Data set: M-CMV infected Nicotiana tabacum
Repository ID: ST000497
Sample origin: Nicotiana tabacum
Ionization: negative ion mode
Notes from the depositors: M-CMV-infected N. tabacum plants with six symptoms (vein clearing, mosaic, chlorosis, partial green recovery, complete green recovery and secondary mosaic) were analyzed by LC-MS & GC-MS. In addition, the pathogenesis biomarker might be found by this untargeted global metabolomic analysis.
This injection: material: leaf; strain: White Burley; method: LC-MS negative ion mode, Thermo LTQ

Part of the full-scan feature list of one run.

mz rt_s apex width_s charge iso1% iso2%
527.2 150 8.7e2 3 - - -
453.3 150 7.0e2 4 - - -
349.1 150 4.6e3 2 - - -
417.3 150 3.0e3 2 - - -
236.2 150 1.2e3 3 - - -
450.7 150 1.2e3 2 - - -
373.2 150 1.0e3 5 - - -
414.0 150 9.9e2 2 - - -
692.0 150 9.6e2 5 - - -
429.2 150 7.1e2 12 - - -
744.2 151 8.9e2 3 - - -
391.1 151 6.8e2 4 - - -
757.7 151 8.4e2 2 - - -
698.3 151 8.0e2 4 1 62 -
521.2 152 3.9e3 2 1 30 -
416.3 152 1.2e3 4 - - -
389.0 152 1.1e3 3 - - -
423.3 152 1.0e3 4 - - -
190.2 152 1.6e3 7 - - -
706.7 152 7.2e2 2 - - -
317.6 153 8.7e2 4 - - -
439.2 153 1.2e3 2 - - -
433.5 153 8.7e2 4 - - -
504.3 153 7.3e2 4 - - -
366.5 154 1.3e3 3 - - -
278.5 154 7.0e2 6 - - -
320.2 154 3.9e3 2 1 23 -
397.2 154 1.9e3 2 1 28 -
206.3 154 1.4e3 15 - - -
399.3 154 7.0e2 5 - - -
329.1 154 6.8e2 6 - - -
361.1 155 2.3e3 2 1 33 21
714.3 155 2.3e3 1 - - -
357.2 155 2.2e3 2 1 36 -
250.6 155 2.1e3 10 - - -
285.2 155 2.1e3 3 - - -
365.3 155 1.9e3 2 - - -
261.0 155 1.4e3 4 - - -
530.0 155 1.4e3 2 - - -
258.6 155 1.1e3 11 - - -
272.3 155 8.6e2 3 - - -
816.4 155 1.0e3 5 - - -
570.6 155 8.2e2 2 1 50 -
489.0 155 7.5e2 2 - - -
219.1 156 1.8e3 5 - - -
499.3 156 1.5e3 2 1 36 -
271.2 156 7.0e2 4 - - -
233.1 156 8.7e2 13 - - -
586.3 156 7.2e2 9 - - -
405.1 157 2.5e3 2 1 25 -
403.1 157 1.7e3 2 - - -
156.2 157 1.5e3 9 - - -
404.3 157 8.4e2 3 - - -
414.4 157 7.9e2 2 - - -
817.4 157 7.1e2 3 - - -
251.4 157 6.9e2 3 - - -
215.1 157 1.6e3 5 - - -
264.2 157 1.2e3 11 - - -
214.2 158 2.8e3 4 - - -
228.2 158 1.7e3 14 - - -
263.2 158 1.1e3 3 - - -
275.9 158 9.7e2 2 - - -
567.1 158 7.9e2 3 1 59 -
342.2 158 3.3e3 2 1 31 21
299.1 158 1.0e3 2 1 33 -
315.1 158 9.3e2 8 - - -
830.3 158 7.8e2 4 - - -
769.3 159 1.3e3 2 1 22 -
354.9 159 2.9e3 2 1 34 -
111.2 159 2.8e3 3 - - -
354.2 159 1.4e3 2 - - -
517.2 159 1.1e3 3 - - -
311.3 159 9.3e2 4 - - -
310.9 160 2.2e3 2 - - -
463.2 160 1.3e3 2 - - -
523.4 160 9.5e2 3 1 38 -
301.0 160 9.3e2 3 - - -
327.1 160 7.6e2 8 - - -
309.1 160 7.4e2 13 - - -
251.1 161 1.3e3 3 - - -
359.2 161 7.9e2 12 - - -
365.1 161 4.5e3 3 1 22 -
431.2 161 3.6e3 2 1 26 16
106.4 161 2.8e3 8 - - -
467.3 161 2.5e3 2 1 25 -
359.0 161 1.3e3 5 - - -
341.1 162 2.0e3 2 1 17 -
417.3 162 1.4e3 2 - - -
418.4 162 7.6e2 2 - - -
755.4 162 2.7e3 3 1 47 -
465.2 162 1.9e3 2 1 29 -
437.1 162 8.9e2 3 - - -
385.2 162 8.6e2 3 - - -
314.3 162 8.0e2 22 - - -
235.1 163 3.4e3 2 - - -
619.1 163 2.7e3 2 1 32 -
481.2 163 2.4e3 9 1 34 -
516.9 163 2.1e3 2 - - -
358.3 163 8.9e2 4 - - -
218.1 163 8.3e2 2 - - -
639.3 163 6.8e2 5 - - -
305.0 163 3.3e3 2 - - -
415.1 163 2.9e3 2 1 27 -
449.2 163 8.2e2 18 - - -
271.2 164 1.3e3 2 - - -
258.5 164 7.9e2 4 - - -
479.2 164 7.3e2 3 - - -
316.1 164 7.2e2 4 - - -
282.6 164 1.2e3 4 - - -
345.3 164 9.9e2 3 - - -
443.3 165 8.6e2 3 - - -
514.4 165 8.4e2 8 - - -
595.3 165 8.3e2 7 - - -
367.3 165 2.5e3 2 - - -
189.1 165 1.6e3 22 - - -
417.2 165 1.5e3 2 - - -
418.4 165 9.7e2 2 - - -
236.8 166 3.5e3 12 - - -
770.4 166 1.9e3 2 1 26 -
389.2 166 1.5e3 3 - - -
258.9 166 1.2e3 17 - - -
444.9 166 6.9e2 2 - - -
364.4 166 6.7e2 3 - - -
236.1 166 1.6e3 3 - - -
351.2 166 1.1e3 3 - - -
350.3 166 1.1e3 2 - - -
535.3 166 9.3e2 4 - - -
533.1 166 8.2e2 5 - - -
728.5 166 7.8e2 2 - - -
347.1 167 1.3e3 2 - - -
470.6 167 1.1e3 3 - - -
291.1 167 8.6e2 4 - - -
428.3 167 7.1e2 7 - - -
575.5 167 6.7e2 6 - - -
366.9 167 1.0e3 4 - - -
670.2 167 9.9e2 2 1 37 -
303.1 167 9.6e2 3 - - -
510.4 167 8.9e2 3 - - -
763.0 167 8.9e2 3 - - -
278.1 167 6.8e2 5 - - -
441.1 168 2.5e3 2 1 33 -
494.4 168 2.4e3 2 1 39 18
532.1 168 7.4e2 5 - - -
246.5 168 7.3e2 5 - - -
549.2 168 2.1e3 3 1 38 -
387.2 168 9.9e2 5 - - -
749.1 168 9.8e2 2 - - -
325.2 168 7.5e2 3 - - -
313.1 168 7.4e2 8 - - -
615.3 168 7.0e2 9 - - -
344.5 168 6.7e2 15 - - -
765.7 169 4.7e3 3 - - -
287.2 169 7.3e2 4 - - -
254.6 169 2.5e3 22 - - -
416.8 169 1.3e3 3 - - -
640.6 169 1.1e3 5 - - -
607.3 169 8.9e2 5 - - -
758.6 169 6.8e2 4 - - -
146.0 170 5.4e3 45 - - -
250.3 170 2.2e3 4 - - -
518.9 170 1.2e3 2 - - -
429.0 170 8.7e2 3 - - -
515.0 170 2.0e3 3 - - -
537.1 170 1.4e3 3 1 40 -
329.0 170 9.6e2 5 - - -
361.6 170 8.7e2 4 - - -
453.3 170 1.6e3 4 - - -
401.2 170 1.3e3 2 - - -
394.3 170 1.1e3 5 - - -
425.2 170 7.9e2 7 - - -
412.4 170 7.7e2 5 - - -
543.0 170 7.1e2 3 - - -
468.2 170 6.9e2 1 - - -
316.2 170 6.7e2 2 - - -
389.2 171 2.3e3 3 - - -
639.5 171 1.4e3 1 - - -
425.0 171 1.3e3 3 - - -
700.0 171 9.4e2 3 - - -
361.2 171 6.7e2 6 - - -
212.1 171 1.1e3 9 - - -
265.1 171 8.7e2 4 - - -
457.1 171 6.7e2 4 - - -
303.2 172 3.4e3 2 1 28 -
263.1 172 1.6e3 3 - - -
247.1 172 1.4e3 3 - - -
313.2 172 1.3e3 2 - - -
414.3 172 1.0e3 4 - - -
249.1 172 1.0e3 11 - - -
248.1 172 6.8e2 6 - - -
473.1 172 2.9e3 2 - - -
479.3 172 2.7e3 2 - - -
435.2 172 2.6e3 2 1 37 -
498.8 172 2.4e3 2 - - -
413.2 172 1.9e3 2 - - -
807.3 172 1.7e3 1 1 44 -
373.2 172 1.4e3 2 - - -
670.4 172 1.3e3 3 - - -
472.4 172 1.3e3 2 - - -
273.1 172 9.9e2 2 - - -
701.2 172 7.3e2 3 - - -
521.4 172 7.2e2 6 - - -
178.3 173 2.4e3 7 - - -
266.8 173 1.0e3 4 - - -
649.4 173 9.9e2 2 1 65 -
593.4 173 2.7e3 2 1 34 -
431.2 173 1.9e3 3 - - -
469.3 173 1.3e3 5 - - -
405.2 173 1.3e3 3 1 40 -
838.0 173 1.1e3 2 - - -
305.3 173 1.1e3 3 - - -
334.1 173 1.1e3 4 - - -
295.2 173 9.0e2 6 - - -
714.4 173 8.5e2 4 - - -
409.1 173 8.0e2 2 - - -
299.2 174 1.7e3 2 - - -
466.3 174 1.1e3 5 - - -
486.7 174 8.3e2 3 1 51 -
415.3 174 8.3e2 8 - - -
448.7 174 7.3e2 4 - - -
272.5 174 6.9e2 4 - - -
643.2 174 6.8e2 8 - - -
430.3 174 1.3e3 2 - - -
392.4 174 8.5e2 6 - - -
372.3 174 8.4e2 10 - - -
470.5 174 7.7e2 3 - - -
450.2 174 7.3e2 4 - - -
229.1 175 3.0e3 2 - - -
333.0 175 2.1e3 1 - - -
708.4 175 1.5e3 2 - - -
295.9 175 8.0e2 4 - - -
732.4 175 7.6e2 5 - - -
379.2 175 2.7e3 3 1 29 -
284.2 175 2.5e3 5 - - -
343.1 175 1.9e3 2 - - -
300.2 175 1.5e3 3 - - -
315.7 175 1.0e3 4 - - -
329.8 175 8.5e2 3 - - -
272.1 175 7.7e2 5 - - -
578.2 175 7.1e2 4 1 49 -
493.3 176 3.8e3 2 - - -
819.0 176 2.5e3 3 - - -
385.1 176 2.1e3 3 - - -
453.2 176 1.6e3 3 - - -
841.1 176 1.3e3 5 1 39 -
496.7 176 1.3e3 3 - - -
716.1 176 1.3e3 3 - - -
176.3 176 1.2e3 5 - - -
259.1 176 1.1e3 5 - - -
298.1 176 1.0e3 3 - - -
843.1 176 9.8e2 2 - - -
641.2 176 9.2e2 4 - - -
317.8 176 9.0e2 7 - - -
644.0 176 8.7e2 2 - - -
462.2 176 8.6e2 4 - - -
547.4 176 7.6e2 5 - - -
534.2 176 7.3e2 4 - - -
237.9 176 7.2e2 3 - - -
261.9 176 5.3e3 2 1 29 -
235.9 176 4.9e3 2 - - -
437.1 176 4.4e3 2 1 21 -
245.9 176 3.9e3 2 - - -
622.2 176 3.4e3 2 1 35 -
244.9 176 3.3e3 2 - - -
602.3 176 3.1e3 4 1 28 -
823.1 176 2.7e3 3 1 35 -
624.3 176 1.8e3 2 - - -
305.2 176 1.7e3 3 - - -
839.1 176 1.5e3 2 - - -
451.1 176 1.4e3 3 - - -
423.2 176 1.4e3 4 - - -
439.1 176 1.4e3 3 - - -
258.4 176 1.3e3 4 - - -
859.1 176 1.1e3 3 - - -
570.1 176 9.9e2 2 - - -
440.3 176 9.7e2 3 - - -
611.1 176 8.6e2 5 - - -
363.2 177 3.1e3 3 1 27 -
293.2 177 2.3e3 2 - - -
536.1 177 1.5e3 2 - - -
286.1 177 1.2e3 3 - - -
553.3 177 8.1e2 3 - - -
312.2 177 8.0e2 4 - - -
491.3 177 7.3e2 4 1 44 -
356.2 177 7.2e2 7 - - -
377.2 177 6.9e2 10 - - -
312.9 177 2.5e3 2 - - -
216.1 177 2.0e3 3 - - -
347.2 177 1.7e3 2 - - -
332.1 177 1.4e3 3 - - -
407.1 177 1.3e3 2 - - -
359.1 177 1.3e3 5 - - -
642.1 177 1.2e3 1 - - -
361.4 177 8.8e2 6 - - -
566.3 177 8.7e2 2 - - -
520.9 177 8.6e2 2 - - -
455.2 177 7.5e2 6 - - -
726.3 177 7.4e2 8 - - -
510.3 177 7.3e2 4 - - -
322.0 177 1.2e3 3 - - -
422.2 177 1.1e3 6 - - -
887.5 177 8.6e2 2 - - -
235.1 177 8.4e2 3 - - -
433.3 177 8.2e2 8 - - -
319.5 177 7.2e2 6 - - -
464.1 178 9.4e2 5 - - -
350.5 178 9.0e2 4 - - -
465.3 178 8.4e2 5 - - -
504.5 178 7.4e2 2 - - -
533.2 178 8.4e2 4 - - -
724.6 178 7.0e2 4 - - -
414.3 179 4.4e3 2 1 24 -
518.9 179 2.5e3 2 - - -
241.2 179 1.7e3 13 - - -
427.2 179 1.2e3 2 - - -
348.2 179 1.0e3 3 - - -
445.3 179 9.3e2 3 - - -
499.2 179 1.4e3 1 - - -
190.5 179 1.4e3 5 - - -
719.3 179 9.8e2 3 - - -
659.4 179 8.1e2 3 - - -
764.7 180 8.7e2 2 - - -
425.1 180 7.2e2 16 - - -
593.3 180 2.0e3 3 1 46 23
411.1 180 9.3e2 5 - - -
282.2 180 7.7e2 3 - - -
366.4 180 7.2e2 5 - - -
331.1 181 4.9e3 2 1 26 11
250.2 181 2.6e3 4 - - -
267.1 181 1.3e3 11 - - -
411.3 181 1.0e3 7 - - -
458.6 181 6.9e2 4 - - -
716.3 182 5.1e3 2 1 33 -
341.0 182 2.2e3 2 - - -
385.3 182 1.8e3 2 - - -
328.6 182 7.8e2 6 - - -
477.3 182 3.8e3 2 1 42 -
375.0 182 2.2e3 4 - - -
205.1 182 2.1e3 4 - - -
645.3 182 1.3e3 3 1 58 -
413.2 182 1.0e3 3 - - -
287.1 182 8.7e2 4 - - -
311.2 182 8.0e2 18 - - -
265.0 182 6.8e2 13 - - -
405.1 182 6.8e2 2 - - -
397.1 183 1.5e3 2 - - -
642.7 183 1.0e3 4 - - -
376.1 183 1.0e3 1 - - -
299.2 183 9.8e2 4 - - -
204.2 183 8.9e2 19 - - -
621.1 183 8.0e2 6 - - -
492.3 183 7.7e2 4 - - -
393.3 183 7.6e2 5 - - -
638.2 183 7.0e2 3 - - -
178.4 183 4.5e3 3 - - -
250.8 183 3.6e3 3 1 22 -
357.2 183 3.4e3 2 - - -
253.0 183 2.0e3 4 - - -
222.2 183 1.4e3 25 - - -
232.1 183 1.3e3 8 - - -
559.4 183 7.3e2 8 - - -
577.1 183 7.1e2 8 - - -
681.1 184 2.8e3 2 - - -
236.7 184 2.7e3 37 - - -
372.4 184 9.3e2 2 - - -
593.7 184 6.9e2 4 - - -
403.3 184 2.7e3 4 - - -
643.3 184 1.6e3 4 1 48 -
507.3 184 1.2e3 2 - - -
670.2 184 1.1e3 4 - - -
248.1 184 1.0e3 4 - - -
837.0 184 7.1e2 5 - - -
368.9 185 2.0e3 3 - - -
551.4 185 1.8e3 3 - - -
325.1 185 1.1e3 4 - - -
221.0 185 1.1e3 12 - - -
359.3 185 9.5e2 5 - - -
451.1 185 7.3e2 7 - - -
358.3 185 7.1e2 12 - - -
716.3 185 4.7e3 2 1 35 -
448.2 185 2.1e3 2 - - -
421.1 185 1.9e3 2 - - -
684.3 185 1.7e3 2 1 56 -
317.4 185 1.5e3 9 - - -
731.4 185 8.2e2 2 - - -
671.3 185 8.1e2 4 - - -
431.5 185 7.2e2 4 - - -
445.2 186 4.1e3 2 1 35 22
249.2 186 2.9e3 2 - - -
444.5 186 1.9e3 2 - - -
362.1 186 1.6e3 3 - - -
192.3 186 1.4e3 4 - - -
342.7 186 1.4e3 5 - - -
724.3 186 1.3e3 2 - - -
747.2 186 1.1e3 3 - - -
725.4 186 1.1e3 2 - - -
351.0 186 1.0e3 5 - - -
748.4 186 8.9e2 3 - - -
746.4 186 8.8e2 3 - - -
709.7 186 8.6e2 4 - - -
641.5 186 7.7e2 8 - - -
